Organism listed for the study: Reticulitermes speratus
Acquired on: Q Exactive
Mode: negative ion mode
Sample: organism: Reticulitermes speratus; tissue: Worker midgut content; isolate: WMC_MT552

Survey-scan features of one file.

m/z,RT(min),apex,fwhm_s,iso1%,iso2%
412.8523,18.44,1.7e4,18,-,-
344.9789,18.44,1.7e4,60,-,-
230.9859,18.47,1.6e4,55,-,-
455.7877,18.47,1.4e4,13,-,-
384.8843,18.47,1.4e4,20,-,-
488.8786,18.50,1.7e4,57,-,-
698.9115,18.52,1.7e4,26,-,-
341.8804,18.52,1.5e4,24,-,-
357.0610,18.52,1.5e4,65,-,-
542.8217,18.54,2.5e4,99,-,-
549.3638,18.54,2.5e4,14,-,-
634.7595,18.54,2.0e4,35,-,-
414.9120,18.54,1.5e4,46,-,-
340.9071,18.54,1.4e4,132,-,-
514.8199,18.57,2.1e4,11,-,-
573.7887,18.57,1.8e4,62,-,-
348.8949,18.57,1.6e4,42,-,-
439.8879,18.59,3.2e4,132,-,-
471.2540,18.59,1.8e4,11,-,-
411.8816,18.59,1.5e4,23,-,-
361.8896,18.63,3.3e4,65,-,-
586.8198,18.63,1.4e4,38,-,-
343.1245,18.63,1.4e4,23,-,-
511.4109,18.65,3.1e4,14,-,-
534.8046,18.68,1.7e4,65,-,-
277.1445,18.71,2.0e4,29,-,-
572.7903,18.71,1.7e4,62,-,-
400.9088,18.71,1.6e4,70,-,-
521.8448,18.73,1.6e4,49,-,-
422.8211,18.73,1.6e4,22,-,-
350.9131,18.73,1.4e4,78,-,-
457.1193,18.77,1.7e4,16,-,-
325.8621,18.80,2.7e4,43,-,-
525.4265,18.80,2.4e4,8,-,-
453.8576,18.80,2.4e4,15,-,-
494.8255,18.80,2.2e4,33,-,-
547.1543,18.80,1.9e4,50,-,-
355.1014,18.80,1.8e4,15,-,-
277.8767,18.80,1.6e4,15,-,-
434.8929,18.80,1.5e4,34,-,-
